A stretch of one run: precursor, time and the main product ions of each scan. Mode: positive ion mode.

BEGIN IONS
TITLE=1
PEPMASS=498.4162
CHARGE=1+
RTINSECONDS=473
137.0085 3
153.0035 18
155.0191 17
171.0140 100
178.0355 1
194.0302 4
221.1025 6
223.1181 13
236.1492 2
239.1130 33
246.1342 2
262.1288 2
389.2893 1
391.3058 19
407.3013 2
457.3896 2
475.4000 29
480.3691 1
END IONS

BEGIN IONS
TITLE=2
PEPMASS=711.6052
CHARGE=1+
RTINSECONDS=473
69.0455 100
154.9992 1
157.0150 4
173.0098 30
196.0257 2
267.0852 1
379.3149 1
409.2984 3
459.3236 56
577.3312 1
636.3433 1
637.3476 4
651.4044 2
693.4153 2
693.5974 3
711.6063 91
END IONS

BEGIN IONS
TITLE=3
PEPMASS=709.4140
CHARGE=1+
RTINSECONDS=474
69.0455 100
171.0140 9
173.0101 28
323.1093 8
383.1310 9
457.3275 6
459.3227 9
535.3239 22
547.2867 7
575.3181 21
589.3656 10
607.3054 28
631.3795 13
635.3411 87
649.3918 17
691.4032 18
691.6007 9
709.4094 83
END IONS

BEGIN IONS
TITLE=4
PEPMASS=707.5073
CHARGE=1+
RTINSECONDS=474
69.0454 4
232.2228 1
257.2870 1
307.2430 1
341.3042 1
367.2093 21
407.3024 2
423.2354 14
464.1909 1
464.7005 1
465.3366 1
563.4276 3
569.3400 1
587.3443 1
647.3718 3
684.8265 1
707.5049 100
END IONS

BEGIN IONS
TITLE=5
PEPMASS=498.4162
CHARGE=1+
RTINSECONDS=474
137.0084 3
153.0034 17
155.0191 18
171.0140 100
178.0349 1
194.0301 5
221.1025 6
223.1180 13
239.1129 37
246.1343 2
262.1293 2
389.2900 1
391.3059 20
407.3008 3
414.3214 1
457.3893 2
475.4000 31
END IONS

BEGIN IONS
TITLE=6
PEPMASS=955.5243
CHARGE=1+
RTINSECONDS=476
355.1358 5
589.3364 7
625.2831 5
649.3558 24
681.3467 11
685.3932 3
687.4083 3
689.3503 8
695.3604 8
709.3771 100
725.3635 11
745.4133 6
747.4299 5
749.3724 15
805.4332 8
807.4496 7
809.3928 51
865.4540 14
END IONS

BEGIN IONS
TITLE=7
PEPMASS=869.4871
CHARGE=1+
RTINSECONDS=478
555.2395 7
583.2721 8
597.2857 7
611.3041 13
635.3778 11
641.2792 6
655.2917 8
667.3681 12
675.3680 8
681.3826 8
695.3979 77
697.3404 8
711.3717 23
735.3930 23
767.3838 15
795.4139 100
851.4730 9
869.4885 64
END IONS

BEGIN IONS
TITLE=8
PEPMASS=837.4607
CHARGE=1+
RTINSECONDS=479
281.0997 8
523.2153 8
565.2607 8
579.2788 19
583.3242 10
603.3515 22
623.2696 7
635.3423 8
643.3454 26
663.3717 95
679.3441 19
699.4069 8
703.3666 43
759.4300 9
763.3878 100
777.4393 11
819.4504 8
837.4610 55
END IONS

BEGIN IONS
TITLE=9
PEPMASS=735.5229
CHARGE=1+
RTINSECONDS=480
59.0500 3
131.1068 6
177.0884 76
193.1198 70
207.0991 22
209.1511 4
223.1303 100
239.1617 7
251.1255 3
253.1409 26
267.1552 3
269.1719 15
339.2148 3
555.3668 3
597.3759 3
615.3879 7
657.3955 3
675.4111 10
END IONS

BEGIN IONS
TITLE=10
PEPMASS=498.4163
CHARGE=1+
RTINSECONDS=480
137.0085 3
153.0035 18
155.0191 18
171.0141 100
178.0352 1
194.0301 5
221.1024 7
223.1181 14
239.1130 35
246.1338 2
262.1296 2
389.2885 1
391.3060 20
407.3007 2
414.3233 2
457.3919 2
475.4000 31
498.4229 4
END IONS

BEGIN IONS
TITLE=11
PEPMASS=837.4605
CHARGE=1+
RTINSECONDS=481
565.2604 5
579.2797 13
583.3240 8
603.3474 12
621.3237 5
635.3431 5
639.3835 5
643.3448 29
663.3716 56
665.3129 5
679.3383 13
693.3467 5
699.4050 7
703.3658 44
763.3882 100
777.4338 7
819.4458 5
837.4611 51
END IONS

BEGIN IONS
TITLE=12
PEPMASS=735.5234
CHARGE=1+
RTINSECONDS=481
59.0500 5
177.0884 78
193.1198 68
207.0991 20
223.1303 100
239.1617 7
253.1406 22
269.1720 12
451.3545 6
511.3767 7
537.3553 7
555.3654 13
571.3959 6
597.3768 13
615.3864 27
657.3983 14
675.4087 34
717.4201 9
END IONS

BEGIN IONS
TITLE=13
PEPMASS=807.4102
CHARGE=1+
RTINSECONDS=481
193.1200 4
305.1374 2
425.3020 3
447.2844 2
463.3179 6
507.3096 9
523.3419 11
537.1020 3
567.3294 26
583.3636 12
627.3494 41
643.3829 6
670.4086 4
687.3724 55
703.3939 4
746.3491 4
747.3963 60
807.4178 100
END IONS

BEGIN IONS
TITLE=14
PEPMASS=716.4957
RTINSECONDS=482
121.1013 5
135.1167 6
141.0547 5
262.2523 11
280.2637 14
298.2738 14
316.2842 7
327.3051 5
355.3357 6
439.3575 15
457.3686 22
517.3888 7
518.4946 15
536.5038 100
554.5142 55
577.4109 19
642.4246 5
656.3846 7
END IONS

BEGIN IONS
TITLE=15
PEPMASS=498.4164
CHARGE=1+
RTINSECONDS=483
137.0087 3
153.0034 18
155.0191 19
171.0140 100
178.0359 2
194.0302 5
221.1024 7
223.1181 14
239.1130 36
246.1340 2
262.1289 2
389.2914 1
391.3059 20
407.3009 2
414.3224 1
457.3911 2
475.3999 31
END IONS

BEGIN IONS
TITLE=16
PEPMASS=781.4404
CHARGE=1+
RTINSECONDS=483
69.0454 3
184.0735 3
277.1054 4
337.1257 19
347.2538 2
397.1470 35
457.1683 31
461.3318 3
541.3500 2
579.2788 2
587.2834 3
601.3725 10
607.3108 2
647.3013 4
661.3923 24
707.3218 8
721.4137 40
781.4341 100
END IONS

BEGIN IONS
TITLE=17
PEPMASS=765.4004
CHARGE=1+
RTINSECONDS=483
177.0884 7
193.1205 6
223.1304 11
421.3061 5
449.3387 9
481.3303 9
507.3078 7
525.3173 14
541.3501 11
567.3297 15
585.3400 30
601.3697 6
627.3498 17
645.3611 42
687.3713 17
705.3819 52
747.3934 12
765.4047 100
END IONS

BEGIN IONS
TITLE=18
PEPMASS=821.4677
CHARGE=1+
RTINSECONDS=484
177.0885 20
193.1198 33
223.1304 20
239.1610 6
517.2779 17
537.3924 7
545.3085 7
581.3813 8
597.4136 9
623.3914 15
641.4025 21
657.4355 5
683.4135 13
701.4236 32
743.4352 12
761.4447 45
803.4537 9
821.4692 100
END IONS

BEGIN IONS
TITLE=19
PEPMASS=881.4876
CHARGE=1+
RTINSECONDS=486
495.2705 3
555.2941 9
575.3195 5
587.2770 3
611.3518 4
615.3149 18
635.3405 18
647.3045 4
671.3737 5
673.3917 3
675.3347 32
707.3257 14
721.3423 3
731.3980 7
733.4125 4
735.3561 100
791.4185 10
809.4272 2
END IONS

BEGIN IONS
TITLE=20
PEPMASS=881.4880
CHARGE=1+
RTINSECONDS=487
281.1004 4
515.2982 5
551.2466 4
555.2943 8
575.3198 20
607.3073 5
611.3538 5
615.3151 18
621.3240 5
635.3406 82
651.3317 8
671.3770 7
675.3351 30
707.3246 4
731.3970 8
733.4128 5
735.3563 100
791.4186 15
END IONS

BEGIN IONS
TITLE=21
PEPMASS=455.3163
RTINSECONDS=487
63.0643 2
81.0705 3
95.0861 3
107.0859 2
109.1016 3
121.1013 4
155.0102 4
189.1640 2
203.1803 2
216.0634 3
227.1789 2
283.2821 4
313.2743 13
314.2772 100
394.2443 5
409.3476 2
437.2855 6
437.3417 8
END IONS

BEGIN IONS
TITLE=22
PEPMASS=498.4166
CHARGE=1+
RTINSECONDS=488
137.0086 3
153.0035 17
155.0191 18
171.0141 100
178.0352 2
194.0300 5
221.1024 6
223.1181 15
239.1130 35
246.1337 2
262.1288 2
389.2905 1
391.3060 19
407.3019 3
414.3221 1
457.3892 3
475.4000 29
498.4237 4
END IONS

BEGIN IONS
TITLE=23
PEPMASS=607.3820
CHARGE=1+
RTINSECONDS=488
109.1013 1
181.0472 14
389.3017 2
487.3395 10
547.3613 22
607.3817 100
END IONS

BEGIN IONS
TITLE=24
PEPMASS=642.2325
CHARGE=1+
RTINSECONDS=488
467.1736 1
495.1669 63
496.1754 1
513.1779 3
524.1684 1
527.1926 3
536.1930 1
554.1818 1
555.1865 2
567.1884 1
582.2091 2
583.2192 11
599.2147 1
601.4865 1
610.2064 6
642.2328 100
END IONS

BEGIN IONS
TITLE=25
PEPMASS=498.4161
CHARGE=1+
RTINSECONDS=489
137.0086 2
153.0035 17
155.0191 17
171.0140 100
178.0357 1
194.0302 5
221.1025 7
223.1181 14
239.1130 35
246.1346 1
262.1291 2
389.2886 1
391.3059 19
407.3011 3
414.3214 1
457.3900 3
475.4000 29
END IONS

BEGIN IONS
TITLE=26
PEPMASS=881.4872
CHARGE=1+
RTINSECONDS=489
551.2464 6
555.2964 8
565.2584 5
575.3185 24
607.3091 35
611.3552 5
615.3127 17
621.3214 6
635.3405 100
651.3279 11
671.3775 10
675.3369 26
679.2991 5
707.3232 15
731.3965 11
733.4169 6
735.3565 90
791.4204 17
END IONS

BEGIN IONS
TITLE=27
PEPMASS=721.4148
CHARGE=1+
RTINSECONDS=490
69.0454 2
147.1162 1
177.0883 3
193.1197 2
223.1298 3
251.0889 6
257.2245 1
311.1104 25
339.1060 2
371.1313 25
373.2705 3
541.3596 5
555.3721 1
583.3586 2
601.3724 23
643.3816 2
661.3925 39
721.4101 100
END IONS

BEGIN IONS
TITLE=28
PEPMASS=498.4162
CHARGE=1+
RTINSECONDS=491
137.0085 2
153.0035 17
155.0191 19
171.0140 100
178.0353 2
194.0301 6
221.1024 7
223.1181 14
239.1130 36
246.1344 2
262.1292 2
389.2890 2
391.3059 22
407.3014 3
414.3214 1
457.3916 2
475.4000 30
498.4227 6
END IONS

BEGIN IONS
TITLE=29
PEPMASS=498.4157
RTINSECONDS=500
104.1074 28
105.1106 9
153.0034 18
155.0191 19
171.0140 100
184.0734 26
185.0769 10
186.0778 9
194.0303 4
221.1023 9
223.1181 22
239.1129 54
391.3059 35
407.3008 4
457.3895 5
475.3999 83
480.3356 8
498.4207 14
END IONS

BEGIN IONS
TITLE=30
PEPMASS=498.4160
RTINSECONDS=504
104.1074 34
105.1107 11
153.0034 18
155.0191 18
171.0140 100
184.0734 31
185.0769 12
186.0780 10
194.0301 5
221.1023 10
223.1180 20
239.1129 49
391.3059 31
407.3013 4
457.3898 4
475.3999 72
480.3355 9
498.4210 10
END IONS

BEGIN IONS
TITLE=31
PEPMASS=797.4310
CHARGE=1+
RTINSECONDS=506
67.0551 2
69.0456 3
81.0706 2
95.0860 2
263.2372 5
335.2577 4
349.1594 3
475.3421 9
488.2709 4
497.3224 6
519.2932 63
535.3598 2
543.3309 2
557.3453 32
617.3660 66
677.3871 83
737.4081 89
797.4261 100
END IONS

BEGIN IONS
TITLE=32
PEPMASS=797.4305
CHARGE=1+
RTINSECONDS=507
69.0456 3
91.0395 3
95.0862 3
239.0917 3
261.2214 3
263.2370 4
317.1789 3
335.2582 6
349.1596 3
475.3418 7
488.2717 4
497.3231 6
519.2931 67
557.3454 27
617.3669 62
677.3870 81
737.4081 87
797.4264 100
END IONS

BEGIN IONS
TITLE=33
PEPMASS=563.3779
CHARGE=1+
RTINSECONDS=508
59.0501 3
81.0708 2
131.1074 4
177.0884 100
193.1200 13
207.0991 98
223.1304 50
232.9280 2
237.0949 2
251.1254 2
253.1408 77
269.1736 2
283.1513 26
299.1833 9
329.1931 27
334.7984 2
369.2254 5
522.2269 3
END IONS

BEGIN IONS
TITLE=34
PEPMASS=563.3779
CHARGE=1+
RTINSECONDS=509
59.0500 3
131.1067 4
157.8144 3
177.0885 100
193.1201 10
207.0991 92
223.1301 51
251.1263 3
253.1407 75
253.1668 5
253.7295 3
283.1512 25
299.1843 8
329.1932 25
343.4218 3
357.2119 3
369.2255 7
471.1603 5
END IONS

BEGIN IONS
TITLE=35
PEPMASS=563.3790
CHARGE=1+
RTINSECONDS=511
131.1064 3
155.0726 3
157.1767 3
177.0885 98
193.1198 14
207.0991 100
223.1304 59
253.1407 76
253.1666 4
283.1508 24
329.1932 25
END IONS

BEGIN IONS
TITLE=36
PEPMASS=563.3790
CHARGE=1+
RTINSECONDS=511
115.0063 3
177.0885 100
193.1199 13
207.0991 94
223.1103 7
223.1302 50
253.1410 72
283.1522 25
299.1843 5
317.2749 4
329.1944 20
334.7057 7
334.7474 16
369.2260 4
402.6884 5
441.3600 4
471.1696 7
END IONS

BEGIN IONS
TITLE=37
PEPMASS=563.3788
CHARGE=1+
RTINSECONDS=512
52.9682 3
59.0500 4
82.9121 4
101.0517 3
177.0885 99
193.1200 9
207.0991 100
223.1305 48
253.1408 73
261.8962 3
283.1511 25
303.7747 4
329.1924 24
334.7338 17
369.2257 5
471.1566 4
471.2679 4
558.5476 4
END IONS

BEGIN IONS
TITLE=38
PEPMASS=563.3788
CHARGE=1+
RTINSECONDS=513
59.0500 4
82.9169 4
82.9313 3
131.1073 5
177.0885 95
193.1195 10
207.0990 100
223.1301 43
253.1144 8
253.1408 89
283.1511 22
329.1940 17
334.7209 8
334.7629 11
369.2234 5
369.7137 5
471.1581 7
556.0303 5
END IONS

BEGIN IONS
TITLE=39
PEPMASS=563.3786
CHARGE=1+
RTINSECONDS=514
82.9151 5
131.1064 6
140.8867 6
177.0886 100
193.1200 14
207.0991 94
223.1299 46
253.1409 73
283.1516 19
299.1808 7
300.9346 5
329.1924 21
334.7053 6
334.7432 18
334.7975 5
345.8854 6
403.3060 5
471.1599 10
END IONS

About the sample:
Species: Betula papyrifera
Mass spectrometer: Orbitrap Fusion
Setting: botanical garden, adult live plants
Material: leaf
Data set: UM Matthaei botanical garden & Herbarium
